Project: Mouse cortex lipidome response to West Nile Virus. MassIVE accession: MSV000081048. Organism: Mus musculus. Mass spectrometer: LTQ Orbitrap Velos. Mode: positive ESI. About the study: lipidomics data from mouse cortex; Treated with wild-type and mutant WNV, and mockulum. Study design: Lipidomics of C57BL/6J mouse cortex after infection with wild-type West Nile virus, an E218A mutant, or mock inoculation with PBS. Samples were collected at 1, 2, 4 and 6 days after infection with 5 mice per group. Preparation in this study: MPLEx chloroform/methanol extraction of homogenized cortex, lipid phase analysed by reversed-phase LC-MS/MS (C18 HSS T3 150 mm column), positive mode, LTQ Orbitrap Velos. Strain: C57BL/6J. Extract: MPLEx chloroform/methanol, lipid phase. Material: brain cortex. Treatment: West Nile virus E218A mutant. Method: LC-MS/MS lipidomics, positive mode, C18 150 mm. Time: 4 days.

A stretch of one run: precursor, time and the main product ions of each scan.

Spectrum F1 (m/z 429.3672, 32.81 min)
mz,Abund
98.984,999
149.044,44
206.073,94
208.953,185
233.083,66
341.016,49
346.229,75
359.028,91
412.276,111

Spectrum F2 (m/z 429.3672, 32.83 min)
mz,Abund
208.862,90
318.878,999
340.988,107
412.337,110

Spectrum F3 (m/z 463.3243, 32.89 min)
mz,Abund
208.011,59
210.020,54
322.294,257
323.320,111
362.243,84
379.246,77
380.242,171
444.352,278
445.302,999
446.280,787
463.319,346

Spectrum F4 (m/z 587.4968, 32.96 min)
mz,Abund
267.204,108
331.903,106
341.195,124
376.234,419
393.308,329
416.701,213
417.365,110
473.262,230
502.057,254
503.152,164
505.451,173
523.826,193
524.489,300
525.471,169
527.666,160
529.044,187
530.269,131
542.408,348
543.490,204
569.448,740
570.428,999
578.847,119

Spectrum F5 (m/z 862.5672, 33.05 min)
mz,Abund
207.943,42
592.212,486
593.288,651
640.393,159
648.380,62
649.294,116
655.576,216
677.532,177
721.689,242
739.624,163
764.691,108
775.562,999
777.633,58
803.616,102
804.638,52
819.495,968
826.568,111
844.521,334

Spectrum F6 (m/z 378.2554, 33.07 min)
mz,Abund
152.805,250
155.053,284
191.942,148
204.068,101
222.174,156
237.201,182
243.171,191
284.268,145
287.105,82
291.918,77
292.876,999
304.103,152
315.293,381
318.293,108
318.916,85
320.058,101
320.853,166
333.980,88
335.821,153
343.212,117
360.266,297
361.177,235

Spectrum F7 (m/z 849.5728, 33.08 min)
mz,Abund
95.103,56
101.059,67
167.978,110
184.073,199
196.194,81
219.174,999
236.972,61
255.059,72
291.154,76
350.172,107
386.766,63
526.222,62
549.105,91
572.978,66
601.107,61
615.685,63
714.365,67
832.655,57

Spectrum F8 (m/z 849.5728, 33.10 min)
mz,Abund
219.094,70
350.205,683
512.416,64
545.261,42
568.333,908
664.236,279
664.849,43
708.534,95
726.046,126
728.975,46
730.546,45
751.586,145
762.502,228
773.468,48
786.560,999
790.262,86
805.531,84
806.468,98
831.488,235
832.601,75
840.727,42
841.389,99

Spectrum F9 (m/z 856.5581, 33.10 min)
mz,Abund
184.073,999
341.303,88
465.234,51
769.472,576

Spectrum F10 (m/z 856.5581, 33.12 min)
mz,Abund
184.053,78
341.357,41
572.030,70
671.510,95
715.522,130
733.558,48
769.481,999
770.599,138
772.490,57
780.645,54
797.592,68
812.559,64
813.633,65
838.653,309

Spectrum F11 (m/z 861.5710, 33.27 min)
mz,Abund
486.229,45
498.311,81
592.237,999
648.318,110
676.594,144
774.673,105
818.517,114
843.554,141
844.519,65
852.873,61

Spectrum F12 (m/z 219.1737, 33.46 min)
mz,Abund
81.072,98
135.051,248
161.151,46
163.178,999
191.008,163
201.203,108
202.055,53

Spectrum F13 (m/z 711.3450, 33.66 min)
mz,Abund
378.147,315
399.178,299
481.474,374
528.625,280
585.456,271
591.632,867
612.737,561
613.606,700
622.598,308
624.509,510
626.204,770
639.471,299
647.466,249
651.513,381
653.406,934
665.270,231
666.460,692
667.365,385
679.391,298
681.837,454
693.308,999
702.253,335

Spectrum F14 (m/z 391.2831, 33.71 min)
mz,Abund
113.099,312
148.971,945
167.008,166
261.109,210
279.088,999

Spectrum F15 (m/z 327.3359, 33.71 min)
mz,Abund
98.984,999
133.085,62
142.160,45
164.920,171
174.992,290
215.071,49
233.034,57
243.277,46
250.999,46
266.983,49
290.277,43

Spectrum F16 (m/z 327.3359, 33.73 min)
mz,Abund
133.027,45
250.964,999
253.268,81
281.329,215
285.219,55
309.250,257
310.195,69

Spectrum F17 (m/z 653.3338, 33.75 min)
mz,Abund
255.078,26
281.130,57
283.109,47
297.124,30
311.140,94
337.193,69
367.203,114
447.169,37
541.210,115
597.273,597
653.336,999

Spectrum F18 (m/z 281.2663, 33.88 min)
mz,Abund
121.011,187
139.158,180
154.109,75
155.979,114
198.165,186
235.248,165
247.192,999
264.190,193
265.089,424
265.713,286

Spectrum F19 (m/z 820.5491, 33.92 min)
mz,Abund
184.029,999
637.574,47
679.526,241
697.442,67
761.559,217
777.515,195
802.661,153
820.557,238

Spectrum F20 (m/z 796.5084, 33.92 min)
mz,Abund
125.000,59
184.073,999
206.073,89
266.284,197
297.184,48
315.197,94
364.260,61
402.089,41
613.478,161

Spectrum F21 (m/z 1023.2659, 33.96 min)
mz,Abund
825.451,127
902.648,282
903.538,341
914.785,119
935.505,999
936.502,501
937.669,405
938.612,519
960.505,220
962.363,127
963.987,150
964.621,221
965.616,100
967.885,127
978.373,378
979.571,229
986.811,107
992.141,267
993.058,124
1004.640,333
1005.378,246
1013.909,242

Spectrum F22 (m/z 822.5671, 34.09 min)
mz,Abund
184.084,186
431.283,44
465.239,47
681.602,288
737.428,56
761.618,66
763.518,95
779.621,274
804.551,999

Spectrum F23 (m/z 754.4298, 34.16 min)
mz,Abund
223.014,163
363.061,118
443.161,60
448.353,62
461.088,91
466.316,54
473.347,40
532.330,136
613.565,114
631.440,674
711.377,999
736.490,72
737.424,113

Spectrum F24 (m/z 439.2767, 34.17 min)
mz,Abund
219.174,131
221.110,999
439.277,241

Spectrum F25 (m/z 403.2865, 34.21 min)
mz,Abund
170.016,91
205.993,232
320.182,484
386.225,999
403.283,367

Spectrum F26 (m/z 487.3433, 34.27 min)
mz,Abund
206.081,41
208.013,80
348.306,328
386.320,91
404.277,259
469.330,751
470.318,999
471.294,84
487.344,404

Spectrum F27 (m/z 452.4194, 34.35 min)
mz,Abund
113.087,52
176.089,69
239.292,92
244.090,53
248.258,50
267.097,62
317.136,171
363.353,115
366.971,155
367.790,102
370.174,65
392.273,84
394.045,50
395.184,52
407.338,946
410.276,161
411.423,113
417.474,149
420.402,116
434.513,999
435.391,631
443.736,59

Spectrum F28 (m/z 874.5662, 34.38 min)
mz,Abund
227.238,82
687.682,56
689.610,570
707.680,56
787.477,230
789.590,71
813.956,50
814.585,42
816.626,67
830.793,44
831.579,56
842.554,46
856.547,999
857.795,49

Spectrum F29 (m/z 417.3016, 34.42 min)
mz,Abund
169.995,107
205.980,238
334.178,526
400.265,999

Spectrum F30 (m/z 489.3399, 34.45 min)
mz,Abund
208.033,45
210.048,62
348.298,321
349.311,95
388.302,95
405.298,63
406.258,212
470.403,204
471.340,999
472.355,967
473.366,115

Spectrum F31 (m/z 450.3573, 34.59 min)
mz,Abund
405.350,999
432.383,383
433.386,113

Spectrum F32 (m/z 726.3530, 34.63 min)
mz,Abund
605.608,127
606.578,61
627.527,999
628.533,601
639.419,42
653.354,83
707.381,52
708.608,123

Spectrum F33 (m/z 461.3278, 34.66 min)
mz,Abund
233.115,42
443.282,999
444.337,126

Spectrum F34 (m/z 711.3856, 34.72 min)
mz,Abund
235.096,362
264.314,420
342.233,475
354.417,318
427.357,267
442.428,324
502.920,271
525.449,321
590.516,564
591.460,549
612.610,512
613.551,923
628.466,316
635.195,341
640.718,270
652.815,451
653.458,999
655.511,275
665.632,283
666.371,365
674.440,471
693.260,775

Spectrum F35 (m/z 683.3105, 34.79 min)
mz,Abund
563.548,56
585.629,76
594.614,40
623.058,68
638.325,128
665.408,177
666.326,999

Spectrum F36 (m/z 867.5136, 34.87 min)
mz,Abund
269.142,70
293.211,60
311.103,124
385.219,999
403.294,48
481.206,48
483.220,199
677.482,72
682.473,72
695.591,272
769.610,117
775.525,62
780.697,128
782.673,56
795.513,42
809.448,40
831.559,74
849.512,899

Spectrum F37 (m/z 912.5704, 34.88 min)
mz,Abund
124.937,443
142.948,179
176.992,170
198.974,175
373.212,89
374.214,74
385.272,49
509.204,999
510.207,998
527.214,539
528.217,531
583.241,50
584.243,83

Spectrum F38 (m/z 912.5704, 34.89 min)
mz,Abund
385.236,429
509.186,999
510.218,699
511.287,83
825.491,60
894.573,68

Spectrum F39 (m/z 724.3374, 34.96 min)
mz,Abund
249.130,63
361.303,54
446.272,44
455.122,49
467.655,98
497.142,53
523.328,58
542.542,78
556.449,61
579.524,80
580.524,97
583.415,57
600.670,48
602.404,74
604.618,69
625.624,999
626.639,571
660.807,65
664.591,64
666.385,76
683.221,73
706.393,830

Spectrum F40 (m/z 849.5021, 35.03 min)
mz,Abund
211.170,44
291.286,43
293.251,86
311.151,56
385.316,999
429.446,49
465.337,106
565.603,50
621.655,106
664.550,216
677.435,120
690.540,70
695.651,117
716.025,55
757.662,117
762.319,74
775.547,175
790.525,114
793.598,131
806.759,54
831.545,718
832.534,47

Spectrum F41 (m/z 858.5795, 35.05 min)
mz,Abund
184.051,133
207.961,89
506.403,43
524.375,127
651.620,137
662.446,46
673.526,583
678.481,108
760.647,41
771.480,394
822.557,114
840.581,999

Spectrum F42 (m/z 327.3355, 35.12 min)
mz,Abund
95.086,66
97.101,47
98.984,999
106.862,42
153.070,131
164.921,87
174.992,145
215.070,73
229.100,71
233.036,199
251.045,82
273.269,99

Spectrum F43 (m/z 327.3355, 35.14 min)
mz,Abund
174.900,115
235.170,59
250.891,999
267.035,93
273.222,137
281.167,467
282.152,76
283.082,41
285.242,76
309.176,171

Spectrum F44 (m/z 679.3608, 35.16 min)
mz,Abund
187.078,59
295.174,47
341.423,61
347.283,100
453.305,75
494.347,82
507.356,96
517.589,74
549.892,47
572.881,53
594.228,132
597.379,89
615.600,42
621.155,99
623.614,99
633.793,74
637.353,43
643.681,55
648.744,95
660.762,215
661.478,999
662.543,395

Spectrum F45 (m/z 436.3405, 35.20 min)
mz,Abund
98.984,999
110.081,55
112.082,45
120.868,50
149.023,193
154.122,172
155.125,75
155.898,65
171.149,190
198.097,42
210.949,113
212.946,75
244.142,47
251.045,79
259.274,46
283.086,54
393.708,45

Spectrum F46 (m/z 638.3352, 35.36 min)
mz,Abund
231.086,46
337.912,48
361.956,77
520.909,66
565.117,41
581.375,223
582.257,999
585.121,99

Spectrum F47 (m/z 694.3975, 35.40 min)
mz,Abund
340.996,615
354.142,248
402.127,259
435.326,315
437.217,599
509.607,527
538.421,375
551.516,999
553.617,300
597.459,478
600.691,522
606.323,315
610.167,300
613.413,254
631.636,341
638.508,402
649.339,860
666.341,236
667.916,517
669.170,330
676.562,762
677.343,904

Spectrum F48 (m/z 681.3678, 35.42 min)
mz,Abund
184.055,199
226.276,61
279.203,134
285.047,66
311.154,61
353.164,70
359.181,112
370.319,83
379.175,72
382.318,71
413.269,74
415.410,76
541.211,135
561.609,191
562.927,69
583.650,495
621.515,308
622.384,999
635.412,122
647.069,100
658.845,76
663.389,569

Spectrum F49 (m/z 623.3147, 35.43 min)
mz,Abund
147.117,268
148.120,173
149.123,34
189.163,34
223.051,47
224.055,33
239.046,51
240.050,38
244.997,231
246.000,77
247.001,59
296.112,36
321.028,79
322.032,71
323.033,45
377.091,87
378.094,139
379.096,84
433.153,240
434.157,614
435.159,539
623.315,999

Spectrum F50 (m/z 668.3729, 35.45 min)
mz,Abund
280.118,44
336.180,51
454.126,41
455.128,45
510.188,171
511.191,268
567.254,101
622.314,114
623.316,999

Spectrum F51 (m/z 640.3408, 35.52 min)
mz,Abund
179.136,302
204.028,414
207.149,564
306.362,226
332.241,194
433.152,669
434.330,390
440.400,165
442.332,121
526.365,286
528.275,137
566.549,323
582.942,64
595.962,120
622.648,184
623.534,999

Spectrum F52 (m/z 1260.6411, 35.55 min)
mz,Abund
774.943,134
802.240,95
950.590,999
1015.441,53
1049.793,111
1159.337,120
1235.651,151
1242.643,173
1244.309,330

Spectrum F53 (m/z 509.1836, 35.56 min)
mz,Abund
222.994,128
279.069,85
397.059,48
453.107,999
509.181,140

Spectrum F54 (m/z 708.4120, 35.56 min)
mz,Abund
262.191,265
369.093,423
392.434,779
418.347,349
440.205,799
451.352,953
541.627,137
577.032,640
587.633,176
606.949,371
610.789,211
621.376,654
623.603,999
648.700,655
649.790,267
652.379,380
678.622,682
689.776,246
690.803,705

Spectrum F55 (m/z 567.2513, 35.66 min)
mz,Abund
273.139,50
335.196,72
336.207,99
337.236,75
378.123,47
455.134,50
510.204,245
511.184,999

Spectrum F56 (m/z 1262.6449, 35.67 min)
mz,Abund
576.453,129
775.410,371
789.191,60
933.605,52
951.362,999
952.697,317
1072.288,126
1206.326,143

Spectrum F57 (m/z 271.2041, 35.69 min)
mz,Abund
157.015,49
159.131,346
213.195,88
215.147,999
229.138,52

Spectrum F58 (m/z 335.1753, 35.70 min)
mz,Abund
193.060,55
213.144,90
215.011,76
223.041,248
243.075,290
271.102,354
277.082,90
279.118,999
281.059,72
283.137,59

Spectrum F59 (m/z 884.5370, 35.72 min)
mz,Abund
184.073,999
185.077,49
264.988,75
341.295,50
510.169,54
565.233,64
797.501,140
825.268,107

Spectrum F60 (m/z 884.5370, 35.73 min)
mz,Abund
565.454,636
600.470,586
642.447,987
786.067,999
803.095,541
824.117,271
826.282,702
863.398,464

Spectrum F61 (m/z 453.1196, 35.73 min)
mz,Abund
143.085,45
159.080,77
175.016,62
223.052,999
241.062,320
279.115,95
297.125,61
397.060,404
453.122,391

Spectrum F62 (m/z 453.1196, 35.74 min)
mz,Abund
222.988,238
279.014,71
396.996,999

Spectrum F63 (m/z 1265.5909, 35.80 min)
mz,Abund
643.430,571
644.291,999
645.382,827
1230.756,42
